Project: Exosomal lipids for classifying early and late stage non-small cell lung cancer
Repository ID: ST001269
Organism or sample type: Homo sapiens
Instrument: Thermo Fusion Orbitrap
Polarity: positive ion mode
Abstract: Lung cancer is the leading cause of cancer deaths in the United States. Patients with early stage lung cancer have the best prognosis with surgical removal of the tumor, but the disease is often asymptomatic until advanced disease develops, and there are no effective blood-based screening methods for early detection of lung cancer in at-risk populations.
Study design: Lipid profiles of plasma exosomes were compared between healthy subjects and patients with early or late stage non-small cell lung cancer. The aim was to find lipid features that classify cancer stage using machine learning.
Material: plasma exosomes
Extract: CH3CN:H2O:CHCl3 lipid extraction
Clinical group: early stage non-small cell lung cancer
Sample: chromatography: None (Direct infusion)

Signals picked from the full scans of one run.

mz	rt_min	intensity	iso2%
355.220	2.86	4.0e5	-
355.070	2.86	3.0e5	-
462.280	2.94	2.9e5	-
335.223	2.94	2.3e5	-
358.332	3.03	2.5e5	-
288.290	3.12	5.0e7	-
600.394	3.12	2.3e6	-
314.305	3.12	1.3e6	-
470.296	3.12	1.3e6	-
273.298	3.12	9.8e5	-
555.364	3.12	6.7e5	-
565.502	3.12	6.3e5	-
298.310	3.12	6.1e5	-
277.180	3.12	5.4e5	-
686.396	3.12	5.4e5	-
758.569	3.12	5.2e5	-
632.312	3.12	5.2e5	-
377.233	3.12	5.0e5	-
504.302	3.12	4.9e5	-
563.467	3.12	4.8e5	-
524.379	3.12	4.2e5	-
502.249	3.12	4.1e5	-
456.280	3.12	4.1e5	-
490.265	3.12	3.7e5	-
526.519	3.12	3.6e5	-
530.317	3.12	3.6e5	-
629.583	3.12	3.3e5	-
654.515	3.12	3.3e5	-
691.430	3.12	3.2e5	-
362.759	3.12	3.1e5	-
456.244	3.12	2.9e5	-
602.302	3.12	2.9e5	-
332.207	3.12	2.9e5	-
802.765	3.12	2.8e5	-
686.499	3.12	2.7e5	-
701.488	3.12	2.7e5	-
662.359	3.12	2.6e5	-
618.370	3.12	2.6e5	-
374.238	3.12	2.4e5	-
829.798	3.12	2.3e5	-
716.403	3.12	2.2e5	-
554.317	3.12	1.8e5	-
430.265	3.21	1.1e6	-
548.291	3.21	1.0e6	-
646.401	3.21	9.0e5	-
416.228	3.21	8.2e5	-
460.239	3.21	7.7e5	-
221.154	3.21	7.3e5	-
514.286	3.21	5.1e5	-
431.247	3.21	4.9e5	-
500.307	3.21	4.4e5	-
620.349	3.21	4.3e5	-
492.441	3.21	4.0e5	-
562.307	3.21	3.6e5	-
209.117	3.21	3.3e5	-
330.212	3.21	3.1e5	-
567.364	3.21	3.1e5	-
474.402	3.21	3.0e5	-
543.301	3.21	2.9e5	-
410.275	3.21	2.8e5	-
486.415	3.21	2.3e5	-
492.413	3.21	2.3e5	-
458.223	3.21	2.2e5	-
851.789	3.21	2.1e5	-
235.169	3.30	1.3e6	-
193.122	3.30	1.2e6	-
498.804	3.30	4.7e5	-
203.184	3.30	4.5e5	-
340.197	3.30	4.2e5	-
536.165	3.30	4.0e5	-
258.243	3.30	2.8e5	-
318.264	3.30	2.5e5	-
348.274	3.30	2.0e5	-
476.307	3.39	1.7e7	-
564.359	3.39	7.1e6	-
272.295	3.39	6.1e6	-
472.275	3.39	4.5e6	-
433.284	3.39	3.6e6	-
389.257	3.39	2.8e6	-
245.267	3.39	2.4e6	-
713.422	3.39	1.6e6	-
258.279	3.39	1.4e6	-
503.325	3.39	1.1e6	-
300.326	3.39	8.6e5	-
290.296	3.39	7.8e5	-
774.733	3.39	6.9e5	-
534.312	3.39	6.8e5	-
332.280	3.39	6.7e5	-
301.205	3.39	6.4e5	-
429.252	3.39	6.0e5	-
578.338	3.39	6.0e5	-
602.338	3.39	6.0e5	-
173.448	3.39	5.1e5	-
455.249	3.39	5.1e5	-
580.494	3.39	5.0e5	-
585.375	3.39	5.0e5	-
643.417	3.39	4.5e5	-
416.249	3.39	4.4e5	-
286.310	3.39	4.3e5	-
416.213	3.39	4.3e5	-
590.302	3.39	4.3e5	-
376.233	3.39	4.2e5	-
502.286	3.39	3.9e5	-
618.406	3.39	3.9e5	-
966.731	3.39	3.8e5	-
788.537	3.39	3.8e5	-
610.489	3.39	3.6e5	-
603.378	3.39	3.6e5	-
478.311	3.39	3.5e5	-
331.304	3.39	3.5e5	-
318.328	3.39	3.5e5	-
702.494	3.39	3.4e5	-
333.207	3.39	3.4e5	-
768.537	3.39	3.0e5	-
592.354	3.39	3.0e5	-
518.244	3.39	2.9e5	-
636.556	3.39	2.9e5	-
531.468	3.39	2.9e5	-
583.377	3.39	2.9e5	-
199.133	3.39	2.9e5	-
592.281	3.39	2.8e5	-
200.237	3.39	2.8e5	-
255.159	3.39	2.8e5	-
786.503	3.39	2.7e5	-
743.433	3.39	2.6e5	-
357.215	3.39	2.5e5	-
572.291	3.39	2.5e5	-
385.226	3.39	2.4e5	-
574.271	3.39	2.3e5	-
660.344	3.39	2.3e5	-
462.291	3.39	1.9e5	-
460.254	3.48	8.4e5	-
491.410	3.48	6.0e5	-
441.332	3.48	5.0e5	-
488.270	3.48	4.9e5	-
544.296	3.48	4.8e5	-
730.422	3.48	4.7e5	-
606.370	3.48	4.6e5	-
690.391	3.48	4.2e5	-
582.458	3.48	4.1e5	-
548.509	3.48	3.9e5	-
258.170	3.48	3.6e5	-
544.260	3.48	3.5e5	-
518.281	3.48	3.5e5	-
458.260	3.48	3.5e5	-
751.620	3.48	3.3e5	-
650.323	3.48	3.3e5	-
720.365	3.48	3.3e5	-
240.152	3.48	3.3e5	-
374.326	3.48	3.0e5	-
344.316	3.48	3.0e5	-
634.453	3.48	3.0e5	-
334.178	3.48	2.7e5	-
301.126	3.48	2.5e5	-
357.236	3.48	2.4e5	-
724.592	3.48	2.3e5	-
522.340	3.48	2.2e5	-
514.249	3.48	1.9e5	-
442.301	3.57	4.1e5	-
442.228	3.57	2.4e5	-
951.739	3.66	1.3e6	-
609.389	3.66	1.0e6	-
360.238	3.66	9.7e5	-
934.741	3.66	9.2e5	-
978.767	3.66	6.6e5	-
346.295	3.66	6.4e5	-
328.205	3.66	5.6e5	-
568.406	3.66	5.4e5	-
622.365	3.66	5.4e5	-
626.484	3.66	4.8e5	-
576.323	3.66	4.5e5	-
588.359	3.66	4.4e5	-
221.117	3.66	4.1e5	-
618.333	3.66	4.0e5	-
544.363	3.66	3.9e5	-
515.326	3.66	3.7e5	-
486.255	3.66	3.5e5	-
488.301	3.66	3.3e5	-
288.290	3.75	5.1e7	-
344.228	3.75	1.0e7	-
195.102	3.75	5.8e6	-
477.310	3.75	3.7e6	-
906.710	3.75	2.6e6	17
330.300	3.75	1.5e6	-
561.331	3.75	1.5e6	-
473.279	3.75	9.9e5	-
504.265	3.75	9.9e5	-
592.318	3.75	8.2e5	-
459.280	3.75	6.9e5	-
446.260	3.75	6.8e5	-
694.496	3.75	6.5e5	-
658.468	3.75	6.5e5	-
367.196	3.75	6.5e5	-
562.343	3.75	6.2e5	-
558.312	3.75	5.9e5	-
460.275	3.75	5.6e5	-
656.458	3.75	5.5e5	-
473.286	3.75	5.1e5	-
574.380	3.75	5.1e5	-
646.365	3.75	5.0e5	-
